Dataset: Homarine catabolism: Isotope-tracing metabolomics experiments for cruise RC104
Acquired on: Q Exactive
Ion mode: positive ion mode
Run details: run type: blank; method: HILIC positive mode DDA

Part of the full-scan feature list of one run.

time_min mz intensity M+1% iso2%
24.57 742.7564 1.4e5 - -
24.57 488.8424 8.2e4 - -
24.57 214.9399 5.9e4 - -
24.58 801.3133 3.3e5 - -
24.58 717.3309 3.1e5 - -
24.58 782.7752 2.7e5 - -
24.58 128.9803 2.1e5 - -
24.58 885.7960 1.9e5 - -
24.58 770.3127 1.6e5 - -
24.58 844.3066 6.4e4 - -
24.60 694.8473 3.2e6 - -
24.60 570.8467 2.0e6 8 -
24.60 789.8206 1.3e6 - -
24.60 873.8030 9.6e5 - -
24.60 811.8025 5.4e5 - -
24.60 696.8514 2.2e5 - -
24.60 874.3043 2.2e5 - -
24.60 623.8287 2.1e5 - -
24.60 802.8158 1.5e5 - -
24.60 854.2954 1.4e5 - -
24.60 771.7835 1.3e5 - -
24.60 687.8020 1.3e5 - -
24.60 605.7922 1.1e5 - -
24.60 86.0844 7.5e4 - -
24.61 632.8470 4.1e6 10 -
24.61 705.8383 2.1e6 - -
24.61 674.8382 1.6e6 - -
24.61 758.8205 1.4e6 - -
24.61 727.8203 6.4e5 21 -
24.61 822.7934 6.3e5 18 -
24.61 592.8027 5.6e5 - -
24.61 706.3400 5.2e5 - -
24.61 636.7925 4.8e5 13 -
24.61 128.5756 4.0e5 - -
24.61 760.7932 3.1e5 - -
24.61 748.8318 3.0e5 - -
24.61 539.8464 3.0e5 - -
24.61 413.8598 2.8e5 - -
24.61 65.0198 2.7e5 - -
24.61 612.8693 2.5e5 - -
24.61 381.8776 2.4e5 - -
24.61 497.8552 2.0e5 - -
24.61 791.7929 1.9e5 - -
24.61 864.7840 1.7e5 - -
24.61 863.8148 1.6e5 - -
24.61 718.8334 1.5e5 - -
24.61 656.8014 1.4e5 - -
24.61 317.9159 1.1e5 - -
24.61 665.3515 6.4e4 - -
24.61 105.0450 4.4e4 - -
24.62 716.8293 3.4e6 - -
24.62 663.8472 2.5e6 - -
24.62 579.8649 1.8e6 - -
24.62 654.8290 1.6e6 - -
24.62 552.8102 1.5e6 - -
24.62 590.8559 1.2e6 - -
24.62 508.8464 1.2e6 - -
24.62 884.7937 1.0e6 - -
24.62 831.8118 1.0e6 - -
24.62 676.8108 8.9e5 - -
24.62 738.8112 8.3e5 13 -
24.62 643.8381 7.1e5 - -
24.62 769.8114 6.0e5 17 -
24.62 853.7937 5.0e5 - -
24.62 549.8682 4.3e5 - -
24.62 528.8559 4.2e5 - -
24.62 517.8647 4.1e5 - -
24.62 169.9799 2.6e5 - -
24.62 780.8026 2.5e5 26 -
24.62 495.8826 2.3e5 - -
24.62 475.8734 2.3e5 - -
24.62 128.9816 1.6e5 - -
24.62 519.8375 1.5e5 - -
24.62 413.8729 1.4e5 - -
24.62 866.7567 1.3e5 - -
24.62 487.8420 1.0e5 - -
24.62 128.8499 5.8e4 - -
24.62 123.6891 4.3e4 - -
24.62 209.9419 4.0e4 - -
24.64 621.8560 2.5e6 - -
24.64 698.7928 5.2e5 - -
24.64 393.8638 3.3e5 - -
24.64 580.3666 2.9e5 - -
24.64 832.3134 2.7e5 - -
24.64 790.8227 2.0e5 - -
24.64 686.3309 1.9e5 - -
24.64 874.8045 1.6e5 - -
24.64 875.7749 1.3e5 - -
24.64 729.7928 1.0e5 - -
24.64 613.3395 8.3e4 - -
24.64 128.9338 7.5e4 - -
24.64 572.8066 7.2e4 - -
24.64 128.9310 7.1e4 - -
24.64 128.9196 5.2e4 - -
24.64 659.7778 5.0e4 - -
24.65 665.8197 3.1e5 - -
24.65 843.3043 2.8e5 71 -
24.65 759.8229 2.0e5 - -
24.65 538.3754 1.4e5 - -
24.65 865.2860 7.2e4 - -
24.67 633.3489 3.1e5 - -
24.67 435.8550 2.7e5 - -
24.67 465.8859 2.7e5 - -
24.67 820.8203 2.0e5 - -
24.67 550.8377 1.9e5 - -
24.67 572.8507 1.1e5 - -
24.67 583.8104 9.8e4 - -
24.67 709.7835 8.4e4 - -
24.67 105.9878 8.4e4 - -
24.68 612.8377 4.5e5 - -
24.68 354.8949 2.8e5 - -
24.68 580.8673 2.2e5 - -
24.68 780.8335 1.5e5 - -
24.68 644.3398 1.4e5 - -
24.68 611.3664 7.4e4 - -
24.68 253.9316 6.4e4 - -
24.69 559.8557 5.3e5 - -
24.69 748.3311 3.7e5 23 -
24.69 568.8739 3.3e5 - -
24.69 790.3223 2.6e5 - -
24.69 833.7841 2.0e5 - -
24.69 634.8199 1.5e5 - -
24.69 677.8141 9.8e4 - -
24.69 615.8136 7.8e4 - -
24.69 666.3223 6.3e4 - -
24.71 804.7565 2.0e5 - -
24.71 550.8692 1.8e5 - -
24.71 652.8562 1.7e5 - -
24.71 728.3218 1.5e5 - -
24.71 455.8642 1.5e5 - -
24.71 645.8105 1.2e5 - -
24.71 812.8047 1.1e5 - -
24.71 864.8155 1.0e5 - -
24.71 781.3036 7.3e4 - -
24.71 507.3755 6.1e4 - -
24.72 800.8116 2.3e6 - -
24.72 592.8286 8.8e5 - -
24.72 664.3490 5.0e5 - -
24.72 447.8493 2.2e5 - -
24.72 634.8513 1.7e5 - -
24.72 128.8762 1.6e5 - -
24.72 644.8403 1.5e5 - -
24.72 215.0889 1.4e5 - -
24.72 444.8734 1.3e5 - -
24.72 686.8311 1.3e5 - -
24.72 129.0304 1.1e5 - -
24.73 747.8295 1.7e6 - -
24.73 486.8384 1.7e6 - -
24.73 842.8027 1.0e6 - -
24.73 675.3399 3.6e5 - -
24.73 466.8420 2.8e5 - -
24.73 487.8677 2.3e5 - -
24.73 499.8279 2.3e5 - -
24.73 466.8553 1.8e5 - -
24.73 591.8581 1.5e5 - -
24.73 561.8284 1.4e5 - -
24.73 128.9728 1.1e5 - -
24.73 128.9704 1.1e5 - -
24.73 128.9382 1.0e5 - -
24.73 238.0671 8.6e4 - -
24.73 77.0392 6.0e4 - -
24.75 530.8283 8.2e5 - -
24.75 614.8106 7.4e5 - -
24.75 277.0978 3.3e5 - -
24.75 720.7748 3.0e5 - -
24.75 128.9263 2.1e5 - -
24.75 844.7753 1.7e5 - -
24.75 764.7388 1.7e5 - -
24.75 404.8862 1.4e5 - -
24.75 128.8168 1.4e5 - -
24.75 553.8137 1.3e5 - -
24.75 667.7930 1.1e5 - -
24.75 625.8017 1.0e5 - -
24.75 886.7969 6.5e4 - -
24.75 418.8468 6.0e4 - -
24.76 685.8292 7.2e5 - -
24.76 601.8469 6.8e5 - -
24.76 358.8923 5.2e5 - -
24.76 696.8200 3.7e5 - -
24.76 759.3221 3.0e5 - -
24.76 655.8322 2.2e5 - -
24.76 826.7386 1.4e5 - -
24.76 65.0135 7.0e4 - -
24.76 740.7837 6.5e4 - -
24.78 706.8407 2.4e5 - -
24.79 506.8738 3.8e5 - -
24.79 698.7669 1.5e5 - -
24.79 813.7749 1.3e5 - -
24.81 128.8497 6.6e4 - -
24.82 65.0197 2.3e5 - -
24.83 382.8784 1.3e5 - -
24.83 560.3575 8.9e4 - -
24.83 128.9294 4.5e4 - -
24.85 103.0869 2.4e5 - -
24.85 448.8503 1.3e5 - -
24.88 105.0450 4.5e4 - -
24.90 128.9266 1.7e5 - -
24.90 113.0711 4.6e4 - -
